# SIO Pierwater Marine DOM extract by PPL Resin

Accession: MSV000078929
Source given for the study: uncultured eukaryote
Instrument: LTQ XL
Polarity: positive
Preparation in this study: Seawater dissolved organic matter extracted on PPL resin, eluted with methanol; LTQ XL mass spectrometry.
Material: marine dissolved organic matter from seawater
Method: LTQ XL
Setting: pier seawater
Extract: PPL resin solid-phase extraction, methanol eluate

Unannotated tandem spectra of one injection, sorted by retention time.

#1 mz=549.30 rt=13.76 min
- >10%: 517.357, 531.389, 505.336, 516.492, 489.401, 530.515, 487.386, 475.327, 461.301, 473.427
- <10%: 513.445, 421.416, 447.371, 503.427, 431.303, 445.427, 485.176, 519.473

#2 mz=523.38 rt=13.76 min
- >10%: 491.241, 505.322, 504.561, 463.315, 479.322, 461.301, 449.226, 435.476
- <10%: 447.190, 419.350, 421.207, 487.382, 395.425, 492.278, 506.316, 473.191, 377.098, 477.380

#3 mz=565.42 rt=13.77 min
- >10%: 533.295, 547.320, 521.387, 505.398, 491.308, 503.367, 489.278, 534.239
- <10%: 477.410, 529.268, 548.294, 475.334, 515.457, 537.218, 461.302, 463.368, 433.362, 447.354

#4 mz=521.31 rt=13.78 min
- >10%: 489.372, 503.339, 477.355, 461.284, 447.381, 459.392, 445.329
- <10%: 488.585, 491.382, 433.350, 417.271, 504.463, 485.379, 502.455, 475.374, 419.270, 493.438, 471.392

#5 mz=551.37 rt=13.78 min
- >10%: 519.294, 533.261, 491.245, 507.478, 477.253, 489.402
- <10%: 515.298, 463.371, 447.351, 449.342, 506.826, 423.384, 521.424, 475.178, 419.249, 391.344, 520.342, 461.432

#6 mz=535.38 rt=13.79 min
- >10%: 503.294, 517.342, 491.244, 475.263, 461.284, 473.288, 502.577
- <10%: 447.271, 516.654, 459.389, 499.234, 518.368, 504.262, 507.309, 489.355, 505.263, 431.368, 389.333

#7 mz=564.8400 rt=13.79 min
- >10%: 533.357, 547.381, 532.454, 521.337, 546.435, 505.319, 491.416, 503.360, 520.333, 504.328
- <10%: 529.355, 489.407, 477.380, 461.442, 463.340, 475.406, 515.388, 437.364

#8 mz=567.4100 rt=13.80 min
- >10%: 535.279, 548.654, 507.284, 549.491, 435.378, 523.436, 493.341, 505.394, 531.317
- <10%: 479.240, 439.383, 463.327, 453.507, 503.365, 322.381, 491.298, 447.447, 465.265

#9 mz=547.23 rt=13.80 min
- >10%: 515.360, 529.334, 503.410, 514.572, 487.356, 473.352, 528.370, 485.179, 471.304, 501.351, 419.188
- <10%: 511.378, 519.335, 459.378, 502.388, 472.521, 457.305, 401.293

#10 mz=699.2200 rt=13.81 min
- >10%: 667.343, 666.414, 681.409, 680.458, 655.493, 639.405, 663.451, 625.388, 654.458, 571.386, 637.440
- <10%: 662.457, 638.389, 649.415, 624.361, 570.430, 611.411, 653.589

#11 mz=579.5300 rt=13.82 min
- >10%: 547.264, 561.302, 535.382, 519.328, 517.499, 505.419, 548.318, 562.401
- <10%: 491.444, 503.299, 536.464, 543.456, 447.289, 549.461, 533.316, 477.264, 475.420, 551.415

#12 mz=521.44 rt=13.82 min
- >10%: 489.291, 503.253, 477.315, 461.367, 490.278, 447.311, 459.423
- <10%: 504.260, 445.320, 485.293, 393.324, 417.287, 491.314, 375.191, 462.369, 433.325, 361.293, 377.283

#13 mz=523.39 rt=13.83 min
- >10%: 491.278, 505.346, 463.357, 479.336, 504.590, 449.409, 435.360, 461.336, 434.390, 487.498
- <10%: 447.343, 395.233, 506.415, 419.203, 477.378, 464.401, 493.425, 492.339

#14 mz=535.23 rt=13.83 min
- >10%: 503.302, 517.312, 475.336, 491.321, 502.319, 461.308, 473.326, 516.392, 447.323
- <10%: 459.372, 490.557, 485.345, 499.410, 417.340, 474.398, 489.478, 507.360, 403.435

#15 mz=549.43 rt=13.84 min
- >10%: 517.294, 531.317, 505.280, 489.254, 475.321, 487.341
- <10%: 513.374, 532.298, 473.353, 461.300, 445.282, 518.352, 503.361, 519.397, 421.459, 403.212, 389.421, 375.377

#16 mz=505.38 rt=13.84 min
- >10%: 473.291, 487.289, 461.293, 445.362, 443.256, 431.239, 377.410
- <10%: 429.350, 417.386, 474.365, 469.377, 455.279, 477.327, 459.328, 401.367, 475.424, 447.392, 488.285

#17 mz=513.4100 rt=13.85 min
- >10%: 481.257, 495.350, 453.278, 469.315, 439.281, 477.210, 451.371, 425.250
- <10%: 485.338, 483.381, 482.372, 437.312, 409.301, 381.267, 467.207, 454.400, 411.272, 423.329

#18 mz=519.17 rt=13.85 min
- >10%: 487.255, 501.277, 486.297, 500.310, 475.384, 459.337, 445.343, 474.341, 457.331, 431.331, 444.423, 458.461
- <10%: 443.411, 473.178, 417.311, 489.385, 491.364, 482.463

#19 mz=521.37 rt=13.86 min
- >10%: 489.260, 503.339, 477.380, 461.328, 459.332, 447.457
- <10%: 502.651, 433.373, 393.360, 485.234, 445.333, 419.261, 493.244, 491.414, 389.326, 391.237, 490.428, 471.467

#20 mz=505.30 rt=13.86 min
- >10%: 473.297, 487.326, 461.271, 445.245, 431.299, 443.365, 474.276, 472.530, 488.328, 469.169, 486.466
- <10%: 429.302, 477.298, 459.153, 441.197, 417.301, 455.349, 377.339

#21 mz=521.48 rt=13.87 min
- >10%: 489.297, 503.343, 477.370, 461.266, 447.306, 459.295, 490.280
- <10%: 485.296, 433.336, 445.394, 417.236, 491.277, 504.346, 471.340, 462.295, 393.292, 361.248, 419.270

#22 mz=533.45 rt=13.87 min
- >10%: 501.302, 515.292, 489.292, 471.338, 459.340, 473.347, 516.349, 497.350, 502.271, 445.297
- <10%: 405.323, 500.672, 483.353, 429.246, 490.385, 457.332, 474.320, 503.445

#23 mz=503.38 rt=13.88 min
- >10%: 471.280, 485.282, 459.341, 443.364, 429.350, 467.294, 441.336, 475.259
- <10%: 472.341, 457.348, 427.105, 486.361, 375.231, 401.315, 415.408, 453.393, 465.316, 439.352

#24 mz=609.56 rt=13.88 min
- >10%: 577.335, 591.341, 565.358, 549.318, 535.323, 547.342, 521.355, 578.351
- <10%: 573.348, 505.334, 533.440, 481.359, 559.443, 579.396, 550.401, 566.305, 545.396, 592.443

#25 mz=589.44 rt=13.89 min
- >10%: 557.324, 571.273, 545.278, 529.421, 515.264, 527.355, 461.334, 501.318, 558.395, 572.475
- <10%: 553.267, 513.413, 475.492, 485.348, 457.484, 559.368, 530.369, 531.411

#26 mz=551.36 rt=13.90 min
- >10%: 519.257, 533.266, 491.214, 507.426, 477.348, 489.318, 463.293
- <10%: 447.194, 515.268, 501.368, 423.442, 520.219, 534.350, 461.436, 475.362, 521.368, 449.434, 523.391

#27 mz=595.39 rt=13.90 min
- >10%: 563.282, 577.343, 535.386, 551.315, 521.324
- <10%: 519.419, 491.269, 533.381, 507.249, 559.299, 564.348, 531.325, 578.248, 449.262, 451.300, 463.219, 545.171, 522.373

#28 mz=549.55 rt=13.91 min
- >10%: 517.310, 531.361, 505.361, 489.325, 487.187, 475.315, 518.268, 513.347, 473.412
- <10%: 461.398, 532.290, 421.388, 445.346, 503.377, 490.295, 476.329, 431.331, 519.493

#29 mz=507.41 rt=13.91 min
- >10%: 475.257, 489.309, 463.323, 447.232, 445.339, 433.249, 419.238
- <10%: 431.260, 403.344, 379.260, 477.348, 457.337, 476.302, 471.221, 377.297, 405.368, 361.229, 461.283

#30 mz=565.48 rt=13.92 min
- >10%: 533.288, 547.291, 505.322, 521.340, 491.340, 503.359, 477.291
- <10%: 534.246, 548.425, 489.375, 437.288, 535.456, 461.258, 463.320, 529.398, 475.227, 519.253, 447.322

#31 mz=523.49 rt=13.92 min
- >10%: 491.268, 505.317, 463.234, 479.318, 449.309, 492.349, 461.311, 487.317
- <10%: 435.409, 395.321, 506.380, 447.315, 421.368, 473.218, 419.304, 464.260, 391.209, 377.282

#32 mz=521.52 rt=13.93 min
- >10%: 489.311, 503.294, 477.272, 461.303, 447.240, 459.453, 490.425, 445.323
- <10%: 433.307, 485.316, 504.391, 475.385, 393.281, 491.442, 493.407, 471.293, 417.346, 462.351

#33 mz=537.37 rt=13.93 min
- >10%: 505.247, 519.336, 477.246, 493.261, 463.227, 518.692, 475.302, 449.321, 433.240
- <10%: 507.363, 461.327, 435.242, 491.347, 487.322, 391.304, 501.461, 409.289, 509.219

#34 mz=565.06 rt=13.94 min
- >10%: 533.330, 532.313, 547.398, 546.365, 521.358, 505.303, 520.353, 491.386, 503.350, 504.330
- <10%: 477.258, 489.302, 528.317, 514.349, 519.311, 529.329, 490.372, 502.377

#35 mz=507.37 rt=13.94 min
- >10%: 475.297, 489.314, 463.290, 447.252, 445.216, 433.316, 431.253
- <10%: 476.342, 471.341, 419.322, 361.258, 490.298, 461.380, 379.356, 448.350, 477.393, 375.288, 405.329

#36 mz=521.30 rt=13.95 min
- >10%: 489.270, 503.321, 477.320, 488.320, 461.292, 502.336, 447.313, 459.395
- <10%: 393.366, 491.395, 417.314, 445.328, 476.353, 504.376, 485.362, 433.376, 446.503, 475.087

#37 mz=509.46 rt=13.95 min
- >10%: 477.241, 491.231, 449.410, 465.299, 435.383, 421.303, 473.369
- <10%: 478.363, 492.330, 447.312, 433.326, 405.239, 451.418, 381.190, 391.408, 463.236, 479.390, 407.244

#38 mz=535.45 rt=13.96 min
- >10%: 503.294, 517.330, 491.332, 475.361, 461.265, 473.309, 518.420, 504.261, 459.319
- <10%: 447.300, 499.363, 485.240, 407.231, 476.481, 431.274, 505.398, 490.677, 433.349

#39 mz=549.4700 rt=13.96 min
- >10%: 517.300, 531.305, 518.336, 505.367, 532.313, 489.317, 475.258, 487.252, 461.266, 504.698, 506.307, 490.344
- <10%: 503.378, 473.362, 521.327, 499.295, 513.383, 474.581

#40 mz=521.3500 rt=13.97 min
- >10%: 489.252, 503.268, 477.288, 461.387, 447.241, 459.278, 433.296
- <10%: 445.299, 491.316, 417.147, 393.334, 471.274, 419.400, 460.732, 391.354, 485.284, 463.359, 375.298

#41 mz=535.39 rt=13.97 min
- >10%: 503.272, 517.375, 491.268, 475.316, 461.378, 473.349
- <10%: 499.393, 447.318, 459.256, 504.302, 516.570, 407.276, 431.305, 518.361, 489.343, 507.379, 505.320, 462.292

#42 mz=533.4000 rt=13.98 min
- >10%: 501.266, 515.242, 489.397, 473.344, 471.281, 459.396, 497.338, 445.394
- <10%: 457.341, 405.387, 505.320, 503.489, 502.419, 516.357, 487.250, 475.390, 483.309, 431.303

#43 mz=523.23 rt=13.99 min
- >10%: 491.292, 505.328, 504.397, 490.263, 479.309, 463.331, 434.406, 449.272, 435.399, 461.287, 478.335
- <10%: 486.361, 462.342, 472.224, 447.318, 395.360, 487.395, 419.268

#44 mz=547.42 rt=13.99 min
- >10%: 515.279, 529.309, 503.274, 487.290, 485.369
- <10%: 530.242, 471.445, 419.158, 516.352, 511.424, 473.332, 459.349, 519.344, 497.381, 504.376, 517.445, 474.283, 457.381

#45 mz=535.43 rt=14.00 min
- >10%: 503.298, 517.328, 491.273, 475.249, 461.244, 473.402, 504.379, 407.268
- <10%: 518.414, 459.305, 447.351, 499.352, 431.324, 462.247, 505.292, 433.417, 476.281, 516.657

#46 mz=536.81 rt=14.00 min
- >10%: 505.369, 504.305, 518.395, 519.363, 477.332, 493.324, 463.299, 492.370, 476.307, 475.363, 462.287, 474.306
- <10%: 461.347, 449.276, 500.312, 391.379, 409.237, 460.376

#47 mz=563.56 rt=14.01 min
- >10%: 531.313, 545.307, 519.395, 532.301, 503.409, 546.318, 489.323, 501.306, 527.388
- <10%: 435.281, 487.323, 520.357, 475.452, 504.474, 505.311, 533.365, 513.326, 490.272

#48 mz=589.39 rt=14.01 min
- >10%: 557.317, 571.440, 545.334, 529.337, 570.700, 527.382, 515.385, 475.510, 457.374, 553.334, 362.370, 501.399, 559.382
- <10%: 558.348, 513.345, 561.326, 461.449, 539.289

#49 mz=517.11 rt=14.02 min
- >10%: 485.250, 484.285, 499.322, 498.326, 473.391, 457.350, 456.500, 472.335, 455.317, 443.398, 429.406, 481.417, 480.368
- <10%: 471.286, 442.352, 441.392, 452.355, 487.484

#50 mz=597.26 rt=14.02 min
- >10%: 565.348, 579.428, 564.550, 537.441, 553.418, 523.365, 578.503, 535.502, 561.323, 509.344
- <10%: 493.247, 465.398, 567.430, 521.384, 547.375, 552.458, 551.360, 507.356

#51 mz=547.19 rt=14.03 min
- >10%: 515.305, 529.383, 514.366, 528.284, 503.387, 487.418, 473.332, 485.318, 502.335, 511.403
- <10%: 419.322, 486.348, 484.349, 459.402, 471.355, 443.385, 501.211, 470.443

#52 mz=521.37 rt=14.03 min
- >10%: 489.246, 503.189, 477.378, 461.383, 447.309, 459.329, 504.319
- <10%: 485.216, 433.359, 393.246, 445.409, 490.288, 491.438, 375.318, 463.366, 417.309, 419.381, 471.251

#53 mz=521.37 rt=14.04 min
- >10%: 489.280, 503.329, 477.278, 461.289, 447.301, 459.324, 488.555
- <10%: 502.560, 433.379, 445.315, 491.331, 490.262, 393.223, 475.364, 417.334, 485.376, 419.277, 457.407

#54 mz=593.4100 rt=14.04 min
- >10%: 561.297, 575.345, 533.474, 549.253, 519.261, 557.311, 505.208
- <10%: 531.268, 563.425, 517.313, 465.358, 547.500, 489.421, 491.389, 463.431, 403.238, 565.136, 562.331

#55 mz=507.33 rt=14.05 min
- >10%: 475.337, 489.250, 463.244, 447.301, 433.390, 445.254, 431.187
- <10%: 471.242, 419.377, 379.329, 488.576, 457.331, 417.230, 477.340, 443.285, 476.274, 448.364, 403.229

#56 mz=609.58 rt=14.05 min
- >10%: 577.346, 591.348, 565.325, 549.347, 578.372, 535.453, 573.385, 547.349, 592.425, 533.466
- <10%: 481.345, 550.357, 579.426, 521.344, 505.391, 477.367, 536.367, 519.406

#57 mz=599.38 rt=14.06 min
- >10%: 567.363, 485.557, 581.517, 580.632, 555.438, 372.358, 539.429, 525.270, 566.655, 471.307, 563.379, 537.373, 486.542, 322.372, 467.500
- <10%: 343.261, 535.261, 511.436

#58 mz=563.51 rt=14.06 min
- >10%: 531.339, 545.358, 519.378, 503.320, 489.412, 501.339, 532.395, 475.325
- <10%: 546.310, 504.293, 487.340, 527.370, 435.341, 513.363, 520.356, 459.406, 461.422, 517.382

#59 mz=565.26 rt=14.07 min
- >10%: 533.376, 547.336, 521.337, 532.403, 505.313, 546.539, 491.342, 503.398
- <10%: 477.283, 489.273, 529.446, 490.691, 437.276, 520.528, 461.369, 535.351, 515.363, 537.414

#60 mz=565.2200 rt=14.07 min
- >10%: 533.344, 547.427, 532.493, 521.330, 505.341, 546.500, 491.423, 503.484, 489.385
- <10%: 463.400, 529.313, 477.385, 535.513, 461.435, 515.370, 504.555, 437.367, 520.499
